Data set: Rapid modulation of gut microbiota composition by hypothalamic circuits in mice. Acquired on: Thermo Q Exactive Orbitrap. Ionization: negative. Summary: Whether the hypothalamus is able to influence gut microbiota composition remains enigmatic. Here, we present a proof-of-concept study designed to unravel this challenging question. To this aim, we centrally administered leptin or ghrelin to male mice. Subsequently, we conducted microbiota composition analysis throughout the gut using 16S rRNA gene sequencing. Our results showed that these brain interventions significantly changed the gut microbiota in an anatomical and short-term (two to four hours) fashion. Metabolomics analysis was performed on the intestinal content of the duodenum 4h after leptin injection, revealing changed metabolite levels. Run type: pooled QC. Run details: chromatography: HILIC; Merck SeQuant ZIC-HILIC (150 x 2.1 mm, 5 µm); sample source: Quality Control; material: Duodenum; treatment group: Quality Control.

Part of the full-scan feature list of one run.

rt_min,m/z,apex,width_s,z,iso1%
7.87,184.959,5.8e5,10,-,-
7.87,433.246,5.3e5,10,-,-
7.87,256.949,1.5e5,19,-,-
7.87,321.046,1.4e5,16,-,-
7.87,311.062,1.1e5,23,-,-
7.87,127.005,9.1e4,36,-,-
7.87,138.021,8.2e4,59,-,-
7.87,130.088,5.5e4,16,-,-
7.87,183.056,5.5e4,26,-,-
7.87,122.026,5.3e4,43,-,-
7.87,115.041,3.5e4,36,-,-
7.93,204.031,8.7e5,10,-,-
7.93,71.014,6.0e5,20,-,-
7.93,485.112,4.1e5,13,-,-
7.93,399.261,3.1e5,19,-,-
7.93,283.078,3.0e5,13,-,-
7.93,245.984,2.0e5,16,-,-
7.93,273.020,1.9e5,36,-,-
7.93,226.013,9.8e4,26,-,-
7.93,187.943,9.2e4,23,-,-
7.93,253.031,6.7e4,46,-,-
7.98,231.932,8.8e5,13,-,-
7.98,207.052,3.2e5,62,-,-
7.98,91.027,2.9e5,16,-,-
7.98,190.929,2.9e5,23,-,-
7.98,256.059,2.7e5,10,-,-
7.98,326.209,2.5e5,10,-,-
7.98,169.052,2.4e5,23,-,-
7.98,140.987,2.4e5,20,-,-
7.98,90.980,2.1e5,29,-,-
7.98,315.212,1.6e5,10,-,-
7.98,146.940,1.6e5,26,-,-
7.98,133.021,1.4e5,20,-,-
7.98,443.288,1.4e5,10,-,-
7.98,248.078,1.2e5,16,-,-
7.98,91.013,1.1e5,56,-,-
7.98,90.994,9.4e4,26,-,-
7.98,161.010,8.3e4,10,-,-
7.98,431.232,7.8e4,13,-,-
7.98,162.984,6.5e4,13,-,-
7.98,177.042,6.1e4,17,-,-
7.98,375.276,5.3e4,13,-,-
7.98,69.009,4.8e4,33,-,-
7.98,128.961,4.2e4,20,-,-
7.98,149.999,3.6e4,23,-,-
7.98,125.026,2.7e4,30,-,-
7.98,152.031,2.3e4,33,-,-
8.04,220.083,4.2e5,26,-,-
8.04,135.032,3.3e5,26,-,-
8.04,182.983,1.7e5,13,-,-
8.04,317.640,1.4e5,16,-,-
8.04,190.055,2.8e4,30,-,-
8.09,82.961,6.8e5,13,-,-
8.09,155.011,4.6e5,13,-,-
8.09,852.579,3.9e5,10,1,64
8.09,125.992,1.9e5,13,-,-
8.15,411.261,2.1e5,13,-,-
8.15,150.024,2.0e5,13,-,-
8.15,824.546,1.3e5,13,-,-
8.20,385.246,8.3e5,13,1,19
8.20,256.094,2.1e5,10,-,-
8.20,348.193,1.4e5,23,-,-
8.20,471.282,8.6e4,20,-,-
8.26,800.546,1.9e5,13,-,-
8.26,524.298,1.9e5,10,1,29
8.26,514.324,1.8e5,13,-,-
8.26,456.282,1.5e5,10,-,-
8.26,143.036,1.4e5,17,-,-
8.26,470.298,8.6e4,23,-,-
8.26,496.313,6.5e4,13,-,-
8.26,132.014,5.3e4,20,-,-
8.26,417.217,4.0e4,13,-,-
8.31,397.246,7.8e5,17,1,20
8.31,358.198,4.9e5,13,-,-
8.31,161.047,2.8e5,20,-,-
8.31,372.215,2.6e5,29,-,-
8.31,441.272,2.0e5,17,-,-
8.31,526.324,1.7e5,10,-,-
8.31,475.256,1.6e5,16,-,-
8.31,378.203,1.2e5,17,-,-
8.31,429.218,9.3e4,19,-,-
8.37,344.219,8.3e5,16,1,19
8.37,213.125,5.9e5,13,-,-
8.37,332.165,3.3e5,16,1,12
8.37,629.352,1.0e5,19,-,-
8.42,334.177,4.2e5,16,1,18
8.42,238.130,1.4e5,16,-,-
8.42,186.072,1.2e5,16,-,-
8.42,397.220,6.1e4,13,-,-
8.48,184.075,4.7e5,16,-,-
8.48,144.104,2.4e5,19,-,-
8.48,778.563,1.8e5,16,1,53
8.48,211.094,1.6e5,13,-,-
8.48,140.011,9.3e4,19,-,-
8.48,546.320,5.6e4,13,-,-
8.53,261.124,9.1e5,13,1,21
8.53,412.220,8.9e5,13,-,-
8.53,237.025,7.0e5,13,-,-
8.53,298.177,5.8e5,13,-,-
8.53,129.021,5.2e5,19,-,-
